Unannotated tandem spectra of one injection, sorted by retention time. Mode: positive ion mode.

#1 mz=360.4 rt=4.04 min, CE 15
155.1 106
170.5 154
183.0 106
185.0 95
268.3 654
268.3 105
328.0 127
350.0 99
360.3 236
360.4 999

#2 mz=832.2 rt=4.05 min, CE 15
147.1 287
207.0 210
221.1 405
267.0 157
281.0 999
341.0 154
355.1 838
356.1 197
357.1 265
832.2 356

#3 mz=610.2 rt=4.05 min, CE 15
73.0 180
221.1 360
267.0 344
268.0 194
269.0 181
281.0 294
355.1 999
356.1 124
401.0 324
402.0 127

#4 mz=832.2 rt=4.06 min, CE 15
147.1 157
207.0 237
221.1 946
267.0 341
281.0 644
281.1 150
355.1 999
356.1 199
356.1 310
832.2 253

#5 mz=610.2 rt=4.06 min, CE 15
73.0 242
147.1 317
221.1 579
267.0 543
281.0 399
282.0 210
355.1 999
356.1 311
357.1 231
401.0 202

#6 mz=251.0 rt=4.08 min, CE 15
108.9 551
120.8 839
123.0 617
139.0 648
143.2 638
154.5 924
164.1 563
171.2 627
198.1 723
205.0 999

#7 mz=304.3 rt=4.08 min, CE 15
54.1 467
91.1 300
206.0 243
212.2 349
212.2 701
217.6 249
240.6 636
251.0 249
265.0 237
304.3 999

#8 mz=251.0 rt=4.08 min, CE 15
112.2 183
138.9 999
157.0 426
208.4 231
219.3 280
251.1 451

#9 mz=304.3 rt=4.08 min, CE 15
58.1 165
91.1 473
148.2 161
149.6 145
153.1 160
160.9 204
212.2 387
227.4 156
251.0 140
304.3 999

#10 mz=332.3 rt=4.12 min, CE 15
62.3 32
91.1 194
171.6 57
190.0 35
219.2 31
221.0 33
240.3 555
241.3 51
241.3 50
332.3 999

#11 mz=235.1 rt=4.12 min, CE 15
119.3 218
133.2 256
151.3 237
155.1 474
169.0 199
182.3 209
204.7 246
213.6 303
235.0 202
235.1 999

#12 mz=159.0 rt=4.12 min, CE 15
103.0 999
117.0 608
131.0 912
138.1 652

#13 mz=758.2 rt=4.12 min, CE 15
147.1 234
221.1 165
281.0 999
282.0 151
283.0 112
327.0 112
341.0 471
342.0 133
355.1 127
503.1 116

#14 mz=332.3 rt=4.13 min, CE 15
91.1 175
119.1 41
127.4 35
133.0 25
138.9 83
240.3 656
241.3 160
261.1 50
273.2 28
332.3 999

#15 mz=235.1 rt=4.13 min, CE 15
136.7 999
177.0 366
198.5 609
211.0 512
235.1 366

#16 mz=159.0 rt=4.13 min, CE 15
59.6 707
71.2 999
81.5 759
85.0 753
87.0 719
113.0 599
117.0 679
118.0 639
127.0 959
159.0 719

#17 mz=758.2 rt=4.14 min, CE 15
207.0 167
221.1 184
281.0 999
282.0 140
327.0 252
341.0 437
342.0 121
415.0 116
429.1 237
504.1 123

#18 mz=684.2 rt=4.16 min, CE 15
207.0 460
221.1 744
267.0 597
341.0 999
342.0 705
343.0 313
355.1 474
429.1 697
430.1 379
684.2 407

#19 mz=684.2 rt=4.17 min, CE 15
73.0 336
147.1 243
207.0 342
221.1 420
269.0 231
341.0 999
342.0 350
343.0 195
429.1 814
684.2 391

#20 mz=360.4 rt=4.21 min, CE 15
54.9 112
91.1 192
110.2 144
245.1 140
250.5 134
268.3 563
269.3 112
276.7 115
351.3 125
360.4 999

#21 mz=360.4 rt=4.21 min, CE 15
91.1 186
178.1 74
264.4 87
268.3 437
268.3 59
269.3 97
269.3 68
283.3 100
325.4 100
360.4 999

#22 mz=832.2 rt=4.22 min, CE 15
73.0 102
221.1 260
267.0 170
281.0 599
327.0 116
355.1 999
356.1 380
429.1 111
765.2 126
832.2 133

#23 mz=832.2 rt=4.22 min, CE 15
147.1 337
221.1 966
222.1 232
267.0 239
281.0 784
341.0 558
355.1 999
356.1 506
357.1 322
401.0 434

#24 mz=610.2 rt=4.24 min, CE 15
147.1 210
221.1 293
221.1 248
267.0 686
268.0 267
281.0 596
355.1 999
357.1 405
401.0 351
610.2 292

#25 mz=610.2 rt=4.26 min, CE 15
147.1 254
221.1 267
222.1 357
267.0 767
281.0 370
282.0 254
327.0 189
355.1 999
357.1 290
401.0 408

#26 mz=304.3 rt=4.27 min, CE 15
68.3 389
124.3 395
125.0 613
126.8 405
212.2 367
213.2 568
282.1 432
300.1 400
304.3 999
304.3 414

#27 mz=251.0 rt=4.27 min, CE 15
99.2 313
120.9 307
141.0 999
148.0 343
151.5 537
164.6 313
172.2 403
215.4 447
226.1 373
243.5 298

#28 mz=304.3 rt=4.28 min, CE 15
91.1 346
170.3 246
180.1 161
196.8 223
212.2 999
213.2 338
277.5 215
280.6 223
304.3 914
304.3 754

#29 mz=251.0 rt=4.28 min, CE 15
139.0 925
139.0 666
140.9 925
165.0 592
185.1 888
191.0 999
194.5 555
195.0 814
213.1 555
233.4 851

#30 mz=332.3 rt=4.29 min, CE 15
91.1 159
127.5 59
157.0 60
237.9 53
240.3 424
240.3 99
241.3 120
253.1 62
261.1 100
332.3 999

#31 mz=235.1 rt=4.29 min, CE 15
79.0 217
81.4 226
93.0 273
110.1 189
120.1 189
144.0 537
157.0 188
165.0 141
235.1 999
235.4 160

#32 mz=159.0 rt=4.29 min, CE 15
79.0 360
103.0 999
103.2 906
117.0 136
117.0 690
144.7 278

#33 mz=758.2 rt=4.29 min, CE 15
147.1 243
207.0 196
221.1 175
281.0 999
282.0 187
327.0 207
341.0 474
355.1 222
503.1 271
758.2 214

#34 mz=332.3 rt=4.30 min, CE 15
91.1 220
138.9 60
165.0 30
219.0 65
240.3 413
241.3 33
241.3 37
259.0 21
328.5 27
332.3 999

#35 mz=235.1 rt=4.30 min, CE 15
95.2 370
125.0 393
126.8 372
131.0 534
138.9 999
157.0 627
204.0 488
211.4 511
235.1 349

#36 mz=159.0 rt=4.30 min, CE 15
107.9 178
117.0 999
127.0 274

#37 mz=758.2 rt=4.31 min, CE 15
207.0 207
221.1 410
281.0 999
282.0 319
341.0 769
342.0 200
355.1 239
415.0 222
429.1 176
758.2 433

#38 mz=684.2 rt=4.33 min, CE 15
147.1 287
207.0 312
221.1 367
222.1 187
281.0 288
341.0 999
342.0 303
355.1 409
429.1 449
430.1 288

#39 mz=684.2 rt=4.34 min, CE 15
207.0 262
221.1 331
281.0 192
341.0 999
342.0 254
355.1 252
355.1 211
401.0 367
429.1 534
430.1 204

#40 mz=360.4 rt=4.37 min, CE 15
52.2 80
53.9 103
91.1 116
110.2 87
153.4 94
174.2 95
266.4 78
268.3 343
269.3 92
360.4 999

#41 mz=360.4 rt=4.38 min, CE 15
91.1 166
229.3 85
246.0 158
268.3 517
269.3 179
282.0 69
285.7 92
294.9 131
313.5 88
360.4 999

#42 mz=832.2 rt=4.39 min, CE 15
147.1 191
221.1 491
251.2 149
267.0 160
281.0 529
341.0 393
355.1 999
356.1 238
357.1 246
832.2 255

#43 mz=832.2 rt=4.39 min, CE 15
207.0 155
221.1 440
281.0 795
282.0 204
341.0 346
355.1 999
356.1 390
357.1 175
429.1 161
832.2 230

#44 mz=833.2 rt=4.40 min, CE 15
221.1 320
223.1 319
267.0 225
281.0 999
283.0 227
341.0 285
355.1 835
356.1 597
674.0 185
833.2 382

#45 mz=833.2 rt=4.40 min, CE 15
221.1 603
267.0 355
268.0 174
281.0 633
341.0 413
355.1 999
356.1 469
415.0 169
833.2 236
833.2 231

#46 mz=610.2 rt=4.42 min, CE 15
83.2 430
147.1 415
221.1 421
267.0 466
281.0 211
281.0 417
299.7 212
355.1 999
355.1 295
356.1 253

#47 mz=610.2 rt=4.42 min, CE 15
147.1 311
221.1 365
267.0 337
268.0 245
281.0 264
282.0 295
355.1 227
355.1 999
356.1 322
610.2 209

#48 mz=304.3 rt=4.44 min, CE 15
76.9 702
78.0 601
80.0 587
129.7 594
190.8 580
212.2 999
213.2 614
267.5 587
304.3 839
304.3 870

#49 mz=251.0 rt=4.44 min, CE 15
64.5 280
65.1 306
108.1 346
144.5 386
171.1 226
191.2 999
210.8 493
235.1 426
239.6 240
245.6 320

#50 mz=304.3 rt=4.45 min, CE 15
91.1 564
91.1 433
193.0 197
212.2 457
212.2 601
213.2 237
213.2 365
230.7 489
259.8 262
304.3 999

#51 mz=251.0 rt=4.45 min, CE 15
90.0 785
123.0 642
123.1 999
138.9 500

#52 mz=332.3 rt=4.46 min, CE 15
58.2 63
61.4 47
91.1 265
138.9 118
240.3 426
241.3 101
259.0 49
261.1 46
314.9 62
332.3 999

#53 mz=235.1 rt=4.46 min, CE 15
75.2 324
82.8 379
90.6 329
118.1 354
122.6 405
132.8 455
157.0 632
157.0 329
172.4 303
235.1 999

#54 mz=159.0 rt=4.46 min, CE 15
89.0 294
101.0 317
113.0 326
117.0 259
129.0 494
129.2 423
131.0 576
134.4 259
140.6 317
141.0 999

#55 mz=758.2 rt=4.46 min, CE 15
147.1 312
207.0 209
207.0 162
221.1 338
281.0 999
282.0 485
327.0 183
341.0 548
415.0 190
429.1 150

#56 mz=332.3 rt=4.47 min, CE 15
91.1 229
138.9 54
141.0 33
147.0 24
159.0 39
219.0 23
219.2 25
240.3 430
241.3 92
332.3 999

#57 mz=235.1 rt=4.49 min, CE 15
135.0 482
164.9 517
165.0 614
176.1 620
184.9 482
207.0 818
207.0 836
219.0 999
235.1 517

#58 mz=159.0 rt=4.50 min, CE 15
89.1 340
141.0 400
159.0 999

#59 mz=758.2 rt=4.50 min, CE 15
207.0 274
267.0 146
281.0 999
282.0 207
327.0 146
341.0 321
355.1 157
415.0 205
503.1 260
758.2 440

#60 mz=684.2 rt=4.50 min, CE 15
147.1 321
207.0 350
221.1 419
267.0 393
281.0 380
341.0 999
343.0 224
355.1 345
429.1 422
684.2 233

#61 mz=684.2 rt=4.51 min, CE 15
207.0 318
221.1 380
267.0 341
281.0 360
341.0 999
342.0 270
355.1 478
429.1 461
430.1 174
684.2 273

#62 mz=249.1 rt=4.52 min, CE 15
51.5 745
60.4 632
97.2 678
118.0 999
155.0 976
156.9 930
164.6 609
168.0 666
195.4 861
246.6 620

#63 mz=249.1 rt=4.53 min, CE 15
83.6 483
123.2 580
129.6 644
155.2 967
207.7 639
215.7 612
245.4 999
249.1 516

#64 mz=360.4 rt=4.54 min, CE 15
62.0 175
64.4 188
85.9 166
91.1 186
179.4 149
226.2 188
268.3 931
323.6 147
327.6 169
360.4 999

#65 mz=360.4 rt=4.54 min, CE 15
53.6 144
66.9 60
91.1 221
168.1 46
246.0 56
268.3 403
269.3 168
281.4 46
283.0 70
360.4 999

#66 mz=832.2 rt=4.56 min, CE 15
147.1 201
221.1 202
281.0 947
355.1 999
356.1 369
357.1 196
474.2 154
729.7 174
832.2 159
832.2 187

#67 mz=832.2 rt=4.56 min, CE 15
147.1 186
207.0 151
221.1 354
222.1 159
267.0 140
281.0 391
355.1 999
356.1 273
570.8 107
832.2 107

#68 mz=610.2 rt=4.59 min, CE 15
147.1 346
221.1 514
267.0 438
268.0 361
281.0 460
355.1 999
356.1 441
356.1 279
402.0 206
610.2 211

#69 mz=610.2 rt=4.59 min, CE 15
147.1 140
221.1 294
267.0 457
281.0 504
282.0 182
283.0 147
298.0 213
355.1 999
356.1 275
359.7 188

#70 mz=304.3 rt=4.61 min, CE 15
70.4 148
91.1 287
125.7 141
157.6 144
170.9 141
190.0 186
212.2 155
214.3 148
279.9 130
304.3 999

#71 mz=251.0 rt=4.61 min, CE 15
54.4 531
57.3 486
110.1 577
142.7 999
161.1 577
168.0 607
207.3 486
215.2 638
229.7 456
249.1 486

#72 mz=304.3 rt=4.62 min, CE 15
58.1 171
91.1 201
139.2 148
157.0 390
159.0 171
162.4 201
212.2 999
299.8 118
304.3 593
304.3 205

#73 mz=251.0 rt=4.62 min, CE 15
135.0 456
158.6 163
168.2 174
191.0 206
191.0 152
214.1 206
233.1 195
236.8 999

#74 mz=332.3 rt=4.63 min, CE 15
64.4 59
91.1 205
97.5 32
104.5 35
123.0 61
138.9 39
240.3 521
241.3 30
321.9 67
332.3 999

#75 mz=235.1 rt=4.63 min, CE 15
113.9 436
133.1 889
138.9 418
153.6 545
157.5 400
170.1 854
175.0 309
195.2 400
212.9 999
235.1 781

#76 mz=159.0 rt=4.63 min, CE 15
63.9 312
64.0 638
79.0 645
79.1 375
85.0 603
113.0 312
117.0 999

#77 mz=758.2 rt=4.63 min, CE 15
147.1 202
207.0 147
221.1 221
281.0 999
282.0 335
341.0 611
355.1 237
429.1 180
503.1 270
758.2 457

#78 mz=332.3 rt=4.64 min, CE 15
91.1 198
100.1 75
138.9 105
157.0 86
181.0 34
240.3 603
241.3 32
241.3 55
332.3 999
332.6 31

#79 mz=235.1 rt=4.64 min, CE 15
123.4 435
138.9 427
141.0 717
152.1 461
174.8 435
191.1 612
195.2 999
235.1 973

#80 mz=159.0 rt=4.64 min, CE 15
81.0 555
101.0 457
103.0 999
103.0 378
159.0 490

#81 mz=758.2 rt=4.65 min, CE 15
207.0 214
221.1 287
281.0 999
282.0 301
327.0 222
341.0 436
355.1 245
415.0 244
429.1 192
758.2 174

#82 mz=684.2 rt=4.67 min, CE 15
73.0 191
147.1 222
207.0 285
221.1 433
341.0 999
342.0 234
343.0 246
355.1 420
429.1 482
684.2 250

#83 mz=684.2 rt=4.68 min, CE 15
147.1 174
207.0 308
221.1 274
267.0 200
325.0 158
341.0 999
342.0 302
355.1 540
429.1 444
684.2 205

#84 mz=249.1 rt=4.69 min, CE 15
54.9 659
65.6 649
75.9 999
79.7 500
101.5 619
106.6 729
114.6 739
125.6 819
127.5 549
189.3 969

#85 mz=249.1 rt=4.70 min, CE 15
66.0 999
95.4 888
98.8 888
122.7 583
191.0 527
199.0 721
230.1 888
234.5 472
244.1 805
245.3 583

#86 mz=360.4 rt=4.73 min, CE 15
131.5 244
180.5 238
194.6 250
237.7 244
268.3 906
268.3 511
269.3 226
312.8 292
360.3 438
360.4 999

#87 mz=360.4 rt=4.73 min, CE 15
91.1 152
223.0 64
268.3 350
277.9 99
279.1 64
297.2 195
323.5 85
325.1 99
341.6 175
360.4 999

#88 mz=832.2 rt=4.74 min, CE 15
73.0 173
147.1 189
207.0 235
221.1 349
267.0 184
281.0 999
341.0 326
355.1 876
356.1 245
832.2 283

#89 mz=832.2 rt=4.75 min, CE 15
207.0 141
221.1 301
267.0 109
281.0 521
282.0 137
341.0 246
355.1 999
356.1 370
357.1 163
832.2 263

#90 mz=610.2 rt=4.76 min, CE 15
81.8 125
147.1 123
221.1 384
267.0 351
268.0 146
281.0 231
355.1 999
356.1 286
357.1 240
401.0 172

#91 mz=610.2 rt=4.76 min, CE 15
147.1 169
221.1 259
267.0 356
268.0 130
281.0 363
327.0 165
355.1 999
356.1 411
401.0 183
589.3 145

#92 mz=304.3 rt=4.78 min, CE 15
91.1 358
93.4 502
93.6 424
102.1 429
123.2 565
212.2 999
212.9 319
271.7 340
276.0 309
304.3 591

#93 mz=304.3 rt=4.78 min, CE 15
91.1 737
123.2 284
128.0 135
138.9 214
157.0 209
212.2 999
238.9 149
242.5 195
273.1 144
304.3 603

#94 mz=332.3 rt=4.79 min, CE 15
91.1 232
92.1 77
138.9 42
163.0 59
195.0 40
201.0 52
219.0 37
240.3 570
241.3 92
332.3 999

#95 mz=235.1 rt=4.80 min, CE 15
54.5 431
116.0 590
117.1 500
125.0 999
138.9 681
191.0 340
192.6 613
198.1 318
210.8 431
217.0 636

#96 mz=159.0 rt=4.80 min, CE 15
101.0 333
105.0 479
109.0 375
115.0 312
131.0 500
133.0 999
159.0 395

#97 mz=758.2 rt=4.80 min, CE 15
147.1 292
221.1 186
281.0 999
282.0 189
283.0 164
327.0 147
341.0 500
342.0 176
415.0 170
758.2 177

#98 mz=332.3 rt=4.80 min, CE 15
91.1 285
92.1 30
138.9 45
163.0 26
177.0 26
219.0 26
240.3 524
241.3 88
261.1 44
332.3 999

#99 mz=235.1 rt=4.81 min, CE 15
97.0 361
138.9 328
138.9 594
235.1 850
235.1 999

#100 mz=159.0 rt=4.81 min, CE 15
57.7 595
61.0 999
79.0 638
133.0 666
159.0 807

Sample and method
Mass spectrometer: Waters SYNAPT G2-S
